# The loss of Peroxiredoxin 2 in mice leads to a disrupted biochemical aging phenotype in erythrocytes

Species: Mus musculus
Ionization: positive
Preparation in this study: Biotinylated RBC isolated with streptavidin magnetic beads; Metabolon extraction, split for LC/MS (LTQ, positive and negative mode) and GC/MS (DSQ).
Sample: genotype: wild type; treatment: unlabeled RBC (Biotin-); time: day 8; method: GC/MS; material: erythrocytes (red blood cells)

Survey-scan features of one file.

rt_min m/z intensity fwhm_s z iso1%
5.33 77.0 4.7e5 2 - -
5.33 65.1 3.3e5 1 - -
5.42 73.1 5.7e6 1 1 10
5.42 147.1 1.2e6 1 1 16
5.42 248.2 8.8e5 1 1 24
5.42 225.1 8.3e5 1 - -
5.42 72.1 6.1e5 1 - -
5.42 151.1 4.3e5 1 - -
5.43 221.1 2.5e6 1 1 24
5.43 336.2 5.4e5 1 1 34
5.46 126.2 4.4e5 2 - -
5.57 225.1 2.3e6 1 1 24
5.57 248.1 1.1e6 1 1 28
5.57 207.1 9.2e5 2 - -
5.57 205.1 5.3e5 2 - -
5.57 168.1 3.6e5 1 - -
5.57 73.0 7.3e6 1 1 7
5.57 221.1 4.0e6 1 1 22
5.57 147.1 8.9e5 2 - -
5.57 77.0 6.0e5 1 1 9
5.57 100.0 3.9e5 1 - -
5.57 224.1 3.6e5 1 - -
5.57 72.1 4.4e5 2 - -
5.62 198.1 2.6e6 1 1 12
5.62 197.5 3.1e5 2 - -
5.64 73.0 6.2e6 2 1 8
5.64 192.1 6.5e5 1 - -
5.64 77.0 6.1e5 2 - -
5.64 174.1 5.4e5 1 - -
5.64 147.1 3.1e6 1 1 15
5.64 103.1 5.6e5 1 1 12
5.64 151.1 4.9e5 1 - -
5.64 281.1 3.5e5 1 1 26
5.70 100.1 3.7e5 1 - -
5.79 211.1 7.0e5 1 1 18
5.82 174.2 3.9e6 1 1 16
5.82 253.1 3.3e5 2 1 17
5.82 73.1 2.5e6 1 1 9
5.82 72.2 4.3e5 1 - -
5.97 98.1 5.3e5 2 1 8
6.00 171.1 3.9e5 1 1 20
6.01 147.1 2.0e6 2 1 16
6.01 189.2 8.6e5 1 1 22
6.01 146.2 3.4e5 2 - -
6.13 100.2 1.1e6 1 1 9
6.13 99.9 7.1e5 1 1 14
6.14 170.2 4.0e5 2 1 18
6.19 293.3 6.9e5 2 - -
6.19 311.5 3.7e5 1 - -
6.19 291.5 3.2e5 1 - -
6.20 91.1 3.5e6 1 - -
6.20 313.1 3.1e6 2 - -
6.20 296.1 3.0e6 1 - -
6.20 92.1 2.8e6 1 1 10
6.20 294.9 1.3e6 1 - -
6.20 294.4 1.2e6 1 - -
6.20 221.2 1.1e6 1 - -
6.20 312.0 1.1e6 1 - -
6.20 105.0 9.8e5 1 - -
6.20 281.9 8.6e5 2 - -
6.20 146.0 6.4e5 1 - -
6.20 162.1 6.4e5 1 - -
6.20 120.1 4.8e5 2 - -
6.20 222.2 4.5e5 1 - -
6.20 65.0 4.3e5 1 - -
6.20 291.7 3.9e5 2 - -
6.20 178.1 3.7e5 1 - -
6.20 299.0 2.1e8 1 1 24
6.20 73.0 7.3e7 1 1 8
6.20 314.1 2.3e7 1 1 23
6.20 133.0 1.3e7 1 1 17
6.20 283.1 1.2e7 1 1 22
6.20 207.1 1.1e7 1 1 20
6.20 211.0 1.0e7 1 1 15
6.20 147.1 7.5e6 1 1 14
6.20 193.1 7.1e6 1 1 19
6.20 191.0 6.6e6 1 - -
6.20 296.8 6.3e6 1 - -
6.20 225.1 4.4e6 1 1 19
6.20 135.0 4.0e6 1 1 14
6.20 131.0 3.3e6 1 - -
6.20 115.0 2.9e6 1 - -
6.20 205.1 2.6e6 1 - -
6.20 59.1 2.5e6 1 1 11
6.20 189.1 2.2e6 1 - -
6.20 181.0 2.2e6 1 1 14
6.20 295.4 2.0e6 2 - -
6.20 77.0 2.0e6 1 - -
6.20 192.1 1.9e6 1 - -
6.20 119.0 1.9e6 1 - -
6.20 137.0 1.6e6 1 1 14
6.20 121.0 1.5e6 1 1 17
6.20 210.1 1.5e6 1 - -
6.20 227.1 1.5e6 1 1 11
6.20 117.0 1.4e6 1 - -
6.20 190.1 1.4e6 1 - -
6.20 269.1 1.3e6 1 1 18
6.20 103.0 1.3e6 1 - -
6.20 71.1 1.3e6 1 - -
6.20 312.5 1.2e6 2 - -
6.20 206.1 1.1e6 1 - -
6.20 151.0 1.1e6 1 1 15
6.20 293.7 9.6e5 1 - -
6.20 177.0 9.3e5 1 - -
6.20 179.0 8.7e5 1 - -
6.20 183.0 8.3e5 1 1 13
6.20 165.0 8.0e5 1 - -
6.20 167.0 7.9e5 1 1 12
6.20 267.1 7.9e5 1 - -
6.20 58.1 6.9e5 1 - -
6.20 70.1 6.9e5 1 - -
6.20 57.1 6.7e5 1 - -
6.20 292.5 6.5e5 2 - -
6.20 281.2 6.3e5 2 - -
6.20 204.2 5.8e5 1 - -
6.20 116.1 5.6e5 1 - -
6.20 253.1 5.4e5 1 - -
6.20 89.1 5.4e5 1 - -
6.20 123.0 5.2e5 1 - -
6.20 145.1 5.2e5 1 - -
6.20 188.3 5.2e5 1 - -
6.20 56.1 4.8e5 1 - -
6.20 163.1 4.8e5 1 - -
6.20 55.1 4.8e5 1 - -
6.20 224.2 4.4e5 2 - -
6.20 223.1 4.4e5 1 - -
6.20 118.1 4.3e5 2 - -
6.20 255.1 4.3e5 1 1 25
6.20 104.0 4.2e5 1 - -
6.20 197.1 4.2e5 1 1 14
6.20 311.0 4.2e5 1 - -
6.20 78.1 4.2e5 1 - -
6.20 180.2 4.0e5 1 - -
6.20 310.5 3.9e5 2 - -
6.20 87.1 3.9e5 1 - -
6.20 112.1 3.7e5 1 - -
6.20 90.0 3.7e5 1 - -
6.20 126.1 3.4e5 1 - -
6.20 161.2 3.4e5 1 - -
6.20 268.0 3.3e5 1 - -
6.20 107.0 3.3e5 1 - -
6.20 297.5 7.5e6 2 - -
6.20 71.8 2.9e6 2 - -
6.20 132.1 2.0e6 1 - -
6.20 282.2 8.1e5 2 - -
6.20 120.0 4.8e5 1 - -
6.20 114.1 3.4e5 1 - -
6.20 280.5 3.2e5 1 - -
6.23 127.1 1.1e6 1 1 17
6.23 69.0 4.7e5 1 - -
6.33 189.2 3.8e5 1 1 13
6.42 73.1 2.2e6 2 1 10
6.43 142.1 3.0e6 1 1 15
6.46 112.1 3.0e6 1 1 8
6.46 56.1 1.2e6 1 - -
6.46 224.2 1.2e6 1 1 14
6.46 98.1 9.8e5 1 1 8
6.46 69.1 5.9e5 1 - -
6.46 96.1 4.0e5 1 - -
6.46 111.2 3.8e5 1 - -
6.46 195.2 3.5e5 1 1 10
6.46 209.2 3.3e5 1 1 17
6.46 68.1 4.8e5 1 - -
6.46 341.0 3.4e5 3 1 29
6.50 174.2 1.3e6 1 1 16
6.50 248.2 3.7e5 1 1 28
6.54 73.0 2.8e6 1 1 9
6.54 282.2 1.3e6 1 1 15
6.54 125.1 6.5e5 1 1 7
6.54 213.2 6.3e5 1 1 20
6.54 77.0 5.2e5 1 - -
6.54 267.2 5.1e5 1 1 24
6.54 56.1 4.9e5 1 - -
6.54 97.1 4.6e5 1 - -
6.54 69.1 3.7e5 1 - -
6.54 140.1 3.3e5 1 1 17
6.55 72.2 3.5e5 2 - -
6.55 147.1 8.5e5 3 - -
6.76 73.0 4.0e6 3 1 8
6.76 207.1 2.4e6 3 1 21
6.76 295.0 3.5e5 2 - -
6.77 295.2 3.1e5 2 - -
6.78 72.2 3.6e5 1 - -
6.87 147.3 3.8e5 3 - -
6.91 72.1 3.3e5 2 - -
6.91 204.2 5.8e6 1 1 19
6.91 73.0 5.1e6 1 1 11
6.91 218.1 3.6e6 1 1 19
6.91 147.1 1.4e6 1 1 16
6.91 100.1 6.9e5 1 - -
6.91 188.2 5.5e5 1 - -
6.91 203.1 5.2e5 1 - -
6.91 278.2 3.8e5 1 - -
6.91 189.1 3.2e5 1 - -
6.92 241.1 1.6e6 1 1 26
6.92 256.2 4.6e5 1 1 19
7.04 72.2 3.9e5 2 - -
7.10 112.1 6.9e5 1 1 12
7.10 96.0 3.6e5 1 1 13
7.11 219.2 5.1e5 1 1 15
7.11 73.0 1.6e6 2 1 12
7.11 218.1 7.8e5 1 - -
7.11 117.1 5.3e5 2 1 10
7.12 86.2 3.4e5 2 1 14
7.25 73.0 8.3e5 2 - -
7.42 126.2 1.3e6 1 1 8
7.67 230.2 4.2e5 1 1 19
7.74 72.1 3.2e5 1 - -
7.76 281.1 3.4e5 2 1 28
7.81 147.1 1.5e6 2 1 13
7.81 151.1 4.3e5 2 1 20
7.83 91.1 3.8e6 1 - -
7.83 92.1 3.3e6 1 1 13
7.83 190.2 9.1e5 1 - -
7.83 57.2 5.8e5 1 1 9
7.83 77.1 3.5e5 1 - -
7.83 72.3 3.3e5 2 - -
7.83 65.1 3.2e5 1 - -
7.84 73.0 2.3e6 1 1 10
7.84 281.1 1.0e6 1 - -
7.84 282.1 3.4e5 1 - -
7.84 207.1 5.5e5 14 - -
7.88 147.1 1.6e6 1 - -
7.88 75.1 4.4e5 2 - -
7.88 74.1 4.0e5 1 - -
7.88 233.2 3.5e5 1 - -
7.89 73.0 2.9e6 1 - -
7.89 148.1 3.7e5 1 - -
7.89 72.1 3.2e5 1 - -
8.08 194.4 3.8e5 1 - -
8.08 196.2 7.8e6 1 1 17
8.08 73.0 4.0e6 1 1 9
8.08 147.1 8.8e5 2 - -
8.08 195.3 6.4e5 2 - -
8.08 77.1 5.5e5 1 1 13
8.13 73.1 4.0e6 1 1 13
8.13 232.1 3.4e6 1 1 21
8.13 218.2 8.6e5 1 1 19
8.13 100.0 6.8e5 1 1 14
8.13 72.0 4.2e5 2 - -
8.13 202.2 3.7e5 1 - -
8.13 72.5 6.5e5 2 - -
8.15 156.1 3.6e6 1 1 15
8.15 147.1 1.1e6 1 1 15
8.15 155.2 5.1e5 1 - -
8.25 207.2 3.6e5 2 - -
8.67 147.3 5.2e5 2 - -
8.83 246.2 3.4e6 1 1 16
8.83 73.0 3.0e6 1 1 10
8.83 147.1 1.1e6 1 1 13
8.83 128.1 9.5e5 1 - -
8.83 156.1 3.2e5 1 - -
9.09 73.1 6.8e5 2 1 12
9.09 451.1 6.5e5 1 1 26
9.30 92.1 3.0e6 1 1 10
9.30 91.1 2.3e6 1 - -
9.30 218.2 7.3e5 1 1 13
9.35 292.3 1.5e6 1 1 25
9.35 221.2 6.8e5 1 1 15
9.36 73.0 4.6e6 1 1 9
9.36 277.2 3.5e6 1 1 25
9.36 57.1 7.1e5 1 1 6
9.36 276.3 3.3e5 1 - -
9.57 72.0 4.1e5 1 - -
9.57 73.0 4.1e6 1 1 10
9.57 147.1 2.1e6 1 1 19
9.57 227.2 2.1e6 1 1 26
9.57 203.2 1.4e6 1 1 24
9.57 317.3 5.1e5 1 - -
9.57 156.1 4.7e5 1 1 18
9.57 128.2 4.5e5 1 - -
9.57 216.2 4.2e5 1 - -
9.57 226.1 3.3e5 1 - -
9.57 155.2 3.2e5 1 - -
9.57 126.1 3.1e5 1 - -
9.64 73.1 8.2e5 1 - -
9.72 73.0 1.1e7 1 - -
9.72 117.0 8.2e6 1 1 11
9.72 271.3 8.1e6 1 1 22
9.72 75.0 6.8e6 1 1 6
9.72 129.1 3.1e6 1 1 17
9.72 132.1 2.1e6 1 - -
9.72 55.1 2.0e6 1 - -
9.72 145.1 1.9e6 1 1 16
9.72 74.1 1.6e6 1 - -
9.72 131.1 1.4e6 1 - -
9.72 69.1 7.7e5 1 - -
9.72 270.1 5.4e5 1 - -
9.72 115.4 4.8e5 1 - -
9.72 57.1 4.6e5 1 - -
9.72 133.1 4.0e5 2 - -
9.72 201.3 4.0e5 1 1 16
9.72 227.2 3.9e5 1 1 23
9.72 95.1 3.5e5 1 - -
9.72 97.2 3.5e5 1 - -
9.72 56.1 3.5e5 1 - -
9.72 61.1 3.2e5 1 - -
9.73 116.0 8.2e5 2 - -
9.73 72.0 6.5e5 1 - -
9.75 299.2 8.8e5 1 1 29
9.75 357.2 7.0e5 1 1 25
9.80 217.1 4.7e5 1 - -
9.83 331.1 3.4e5 2 - -
9.84 253.1 9.3e5 2 1 24
9.85 73.0 1.4e6 1 - -
9.85 156.1 9.7e5 1 - -
9.85 147.1 6.3e5 3 1 20
9.85 155.2 5.4e5 1 - -
9.85 75.1 4.1e5 1 - -
10.03 299.1 1.7e6 1 - -
10.03 216.9 1.3e6 1 - -
10.03 357.1 9.6e5 1 1 21
10.03 211.1 7.5e5 1 1 21
10.03 387.2 5.8e5 1 1 35
10.03 301.1 5.0e5 1 - -
10.03 315.1 3.8e5 1 1 22
10.04 73.0 1.9e7 1 1 9
10.04 218.1 1.6e7 1 1 22
10.04 226.1 7.5e6 1 - -
10.04 147.1 3.3e6 1 1 19
10.04 228.1 2.4e6 1 1 18
10.04 227.1 2.2e6 1 - -
10.04 100.1 1.7e6 1 - -
10.04 300.1 1.3e6 1 - -
10.04 146.6 1.2e6 2 - -
10.04 225.2 9.3e5 1 - -
10.04 125.0 6.6e5 1 - -
10.04 133.0 5.6e5 1 - -
10.04 101.1 5.2e5 1 - -
10.04 59.0 5.0e5 1 - -
10.04 130.0 4.7e5 1 - -
10.04 302.2 3.8e5 1 - -
10.04 132.0 3.8e5 1 - -
10.04 131.1 3.4e5 1 - -
10.04 224.1 3.3e5 1 - -
10.04 103.0 3.2e5 1 - -
10.04 216.1 3.8e5 1 - -
10.04 72.0 4.3e5 2 - -
10.12 147.1 5.2e5 2 - -
10.12 73.1 1.4e6 1 1 12
10.13 142.1 1.2e6 1 - -
10.13 174.2 6.2e5 2 1 15
10.17 73.1 4.7e5 5 - -
10.52 73.0 7.6e5 2 1 10
10.52 147.1 3.1e5 13 - -
10.61 92.1 3.3e6 1 1 11
10.61 91.1 2.8e6 1 - -
10.61 246.4 5.3e5 1 1 11
10.61 57.2 3.2e5 1 - -
10.74 73.0 4.1e6 1 1 11
10.74 174.1 3.1e6 1 1 17
10.74 317.2 1.9e6 1 1 28
10.74 156.2 1.1e6 1 - -
10.74 128.1 8.6e5 1 1 12
10.74 147.1 6.4e5 2 - -
10.74 230.2 5.8e5 1 1 26
10.74 100.1 3.8e5 1 - -
10.74 200.2 3.5e5 1 - -
10.74 72.1 3.8e5 1 - -
11.36 313.3 1.1e6 1 1 26
11.36 117.0 1.5e6 1 1 5
11.36 73.0 1.5e6 1 - -
11.36 75.1 8.8e5 1 - -
11.36 129.1 7.1e5 1 1 10
11.36 132.1 5.0e5 1 - -
11.36 145.1 4.2e5 1 - -
11.36 55.1 4.1e5 1 - -
11.54 305.2 1.1e6 1 1 32
11.55 73.0 1.6e6 1 1 12
11.55 217.2 1.1e6 1 1 19
11.55 147.1 7.3e5 2 - -
11.55 204.1 4.7e5 1 1 18
11.55 318.2 4.5e5 1 - -
11.55 191.2 3.7e5 1 - -
11.62 92.1 4.4e6 1 1 8
11.62 91.1 3.2e6 1 - -
11.62 274.3 8.0e5 1 1 28
11.62 133.1 4.9e5 1 - -
11.62 105.2 3.2e5 1 - -
11.63 57.2 4.9e5 1 1 11
11.63 104.1 3.7e5 1 - -
11.93 299.1 1.7e6 1 1 22
11.93 73.0 1.6e6 1 1 8
11.93 297.1 6.5e5 1 - -
11.93 211.1 6.3e5 1 1 20
11.93 147.1 4.4e5 2 - -
11.93 298.2 3.3e5 1 - -
11.93 133.1 3.1e5 1 - -
12.02 73.1 7.2e5 2 - -
12.07 75.0 4.1e5 3 - -
12.07 129.1 3.2e5 1 1 14
12.07 117.1 3.1e5 1 1 11
12.15 117.1 7.3e5 1 1 12
12.15 341.3 5.9e5 1 1 27
12.16 73.0 1.3e6 1 1 9
12.16 75.1 6.9e5 1 1 11
12.16 145.1 3.1e5 1 - -
12.20 73.0 1.3e6 1 - -
12.20 144.2 8.9e5 1 1 16
12.20 116.1 7.8e5 1 - -
